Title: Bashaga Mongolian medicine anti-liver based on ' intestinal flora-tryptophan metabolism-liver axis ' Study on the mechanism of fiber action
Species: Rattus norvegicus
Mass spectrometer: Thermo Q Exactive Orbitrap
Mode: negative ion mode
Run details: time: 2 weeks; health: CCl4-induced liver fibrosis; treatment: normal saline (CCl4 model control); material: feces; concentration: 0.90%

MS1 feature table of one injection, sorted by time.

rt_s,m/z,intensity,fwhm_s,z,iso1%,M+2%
110,154.8945,2.0e4,19,-,-,-
110,216.9663,1.9e4,13,-,-,-
110,195.8759,1.4e4,12,-,-,-
112,321.0828,3.1e5,30,1,16,-
112,103.9190,2.4e5,55,-,-,-
112,125.8720,1.9e5,49,-,-,-
112,303.0722,1.7e5,30,-,-,-
112,207.9181,1.7e5,53,-,-,-
112,157.8620,1.4e5,53,-,-,-
112,324.8461,8.0e4,30,-,-,-
112,161.8489,7.2e4,25,-,-,-
112,177.8439,6.5e4,30,-,-,-
112,244.8967,5.9e4,27,-,-,-
112,199.8504,5.6e4,53,-,-,-
112,344.9559,5.5e4,23,-,-,-
112,180.8989,4.8e4,32,-,-,-
112,248.9217,4.4e4,51,-,-,-
112,336.8589,3.6e4,40,-,-,-
112,201.9056,3.5e4,47,-,-,-
112,228.8208,3.5e4,44,-,-,-
112,172.8626,3.4e4,30,-,-,-
112,338.8592,2.8e4,23,-,-,-
112,188.9325,2.7e4,25,-,-,-
112,181.9167,2.7e4,21,-,-,-
112,305.8405,2.6e4,25,-,-,-
112,221.9022,2.6e4,15,-,-,-
112,463.9897,2.4e4,17,-,-,-
112,363.8762,2.3e4,21,-,-,-
112,181.0168,2.1e4,12,-,-,-
112,138.9058,1.9e4,12,-,-,-
112,126.8799,1.7e4,19,-,-,-
112,304.8694,1.7e4,19,-,-,-
114,122.8930,3.9e5,53,-,-,-
114,114.9329,2.7e5,125,-,-,-
114,483.1357,2.6e5,12,1,25,-
114,216.8533,2.5e5,55,1,22,-
114,178.8332,2.4e5,34,-,-,-
114,176.8361,2.4e5,34,-,-,-
114,205.8392,2.3e5,30,-,-,-
114,338.1096,1.4e5,10,-,-,-
114,127.8691,1.2e5,47,-,-,-
114,203.8553,9.9e4,32,-,-,-
114,278.8532,7.7e4,27,-,-,-
114,217.8653,7.7e4,25,-,-,-
114,303.9388,6.8e4,23,-,-,-
114,163.8460,6.6e4,32,-,-,-
114,225.8970,6.6e4,30,-,-,-
114,189.8654,6.4e4,49,-,-,-
114,182.9186,6.2e4,30,-,-,-
114,242.8874,6.2e4,27,-,-,-
114,197.9018,6.0e4,32,-,-,-
114,421.0081,5.8e4,26,-,-,-
114,214.8920,5.7e4,27,-,-,-
114,286.8966,5.0e4,21,-,-,-
114,303.8869,4.9e4,25,-,-,-
114,261.8750,4.7e4,23,-,-,-
114,235.8437,4.6e4,47,-,-,-
114,210.0878,4.4e4,10,-,-,-
114,142.8749,4.3e4,25,-,-,-
114,192.9582,4.2e4,25,-,-,-
114,231.8945,4.1e4,44,-,-,-
114,180.9181,4.0e4,47,-,-,-
114,712.2230,3.9e4,13,-,-,-
114,183.8763,3.8e4,42,-,-,-
114,196.9258,3.6e4,32,-,-,-
114,305.8608,3.1e4,19,-,-,-
114,220.8726,2.8e4,19,-,-,-
114,378.7785,2.7e4,23,-,-,-
114,250.8583,2.6e4,23,-,-,-
114,129.8661,2.5e4,19,-,-,-
114,215.9261,2.5e4,23,-,-,-
114,316.8698,2.2e4,15,-,-,-
114,181.8381,2.2e4,23,-,-,-
114,419.9997,2.2e4,17,-,-,-
114,198.8846,2.1e4,17,-,-,-
114,297.9295,2.0e4,12,-,-,-
114,234.8628,2.0e4,17,-,-,-
114,180.9308,1.9e4,21,-,-,-
114,217.8706,1.8e4,21,-,-,-
114,255.8996,1.8e4,12,-,-,-
114,279.8612,1.7e4,23,-,-,-
114,136.8934,1.7e4,15,-,-,-
114,191.8457,1.7e4,19,-,-,-
114,296.8101,1.6e4,19,-,-,-
114,279.8485,1.6e4,12,-,-,-
114,217.9151,1.4e4,19,-,-,-
116,146.0448,2.3e5,21,-,-,-
116,259.8776,1.4e5,25,-,-,-
116,247.8923,1.3e5,30,1,13,-
116,301.9418,1.1e5,25,-,-,-
116,163.9279,1.1e5,55,-,-,-
116,159.8591,8.2e4,47,-,-,-
116,245.9709,5.4e4,19,-,-,-
116,328.9609,5.0e4,21,-,-,-
116,192.9282,4.8e4,51,-,-,-
116,247.8536,3.9e4,25,-,-,-
116,295.8433,3.3e4,21,-,-,-
116,355.9794,3.1e4,19,-,-,-
116,321.9994,2.9e4,17,-,-,-
116,270.9106,2.8e4,17,-,-,-
